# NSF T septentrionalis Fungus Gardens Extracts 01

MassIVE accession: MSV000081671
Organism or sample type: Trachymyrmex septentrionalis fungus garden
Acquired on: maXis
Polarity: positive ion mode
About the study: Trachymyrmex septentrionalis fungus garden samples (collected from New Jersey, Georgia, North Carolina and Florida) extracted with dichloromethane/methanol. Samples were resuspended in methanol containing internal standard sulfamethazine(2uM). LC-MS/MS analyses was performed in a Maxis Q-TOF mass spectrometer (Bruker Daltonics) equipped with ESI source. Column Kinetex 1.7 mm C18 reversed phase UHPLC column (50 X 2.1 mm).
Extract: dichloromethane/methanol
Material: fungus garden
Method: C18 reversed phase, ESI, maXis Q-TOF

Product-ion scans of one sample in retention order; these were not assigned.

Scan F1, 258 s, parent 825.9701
m/z 275.0767=10 307.0362=10 366.1618=11 368.0690=10 383.2693=9 469.1143=10 569.2728=13 582.9745=11 592.0932=10 657.1448=11 693.9882=9 745.3474=10 823.0165=12 825.9583=100.

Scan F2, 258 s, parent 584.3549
m/z 184.0731=100 189.0125=8 285.0852=8 293.0217=10 304.0222=8 315.1238=17 386.4724=8 403.0333=8 410.4812=8 425.1099=9 564.3220=8 570.7611=9 577.0249=9 584.3614=15.

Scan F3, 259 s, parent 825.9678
m/z 208.1025=10 286.0484=11 291.0342=13 380.1482=13 420.1887=12 517.1307=11 568.6357=11 619.2289=11 729.2321=12 809.2945=14 822.0314=15 822.8074=13 823.0208=10 825.9565=100.

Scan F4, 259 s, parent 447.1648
m/z 181.0494=19 181.0762=5 285.1112=100 286.1156=22.

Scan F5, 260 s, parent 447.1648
m/z 181.0505=59 182.0539=6 285.1120=100 285.1840=6 286.1132=15.

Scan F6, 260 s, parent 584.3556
m/z 184.0738=100 185.0708=9 185.0917=15 217.0740=10 230.1245=10 244.0778=9 261.0732=9 377.0865=10 395.2099=10 401.1823=9 426.1398=11 427.2037=10 461.5318=11 494.1182=9.

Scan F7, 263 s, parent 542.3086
m/z 180.1480=17 194.1563=20 229.1422=100 253.0362=17 269.1740=46 277.2054=20 283.1171=20 291.1648=28 327.2354=19 337.1220=24 368.9805=21 392.1898=39 403.1657=23 454.8568=18.

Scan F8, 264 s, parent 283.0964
m/z 181.0507=12 184.9411=8 187.1088=8 190.0741=7 193.0832=8 194.0760=8 194.0994=7 197.1397=6 255.1095=10 267.0670=8 277.0987=6 281.0807=13 281.2868=8 283.0976=100.

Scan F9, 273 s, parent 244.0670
m/z 177.0789=72 180.1689=65 185.0702=71 202.2170=30 213.1142=62 228.2354=100 242.2802=86.

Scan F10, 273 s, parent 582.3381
m/z 184.0732=100 185.0773=15 221.1495=12 235.0230=12 243.0201=16 257.9520=13 264.1830=11 313.1818=12 344.1076=11 367.1459=11 379.0940=14 412.2262=11 417.6793=13 519.1957=14.

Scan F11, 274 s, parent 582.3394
m/z 184.0723=100 186.0715=17 194.1075=16 255.1035=16 261.1879=19 286.0718=18 310.2203=16 325.1128=17 397.0609=18 403.1552=16 435.2867=17 447.2368=16 487.0113=31 517.0948=17.

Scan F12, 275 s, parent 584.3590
m/z 184.0739=100 205.0239=12 207.0646=13 235.0630=12 269.1732=20 324.1685=13 414.4592=12 434.1240=13 453.0471=13 460.2081=12 505.2870=13 544.2229=16 566.3502=19 584.3557=14.
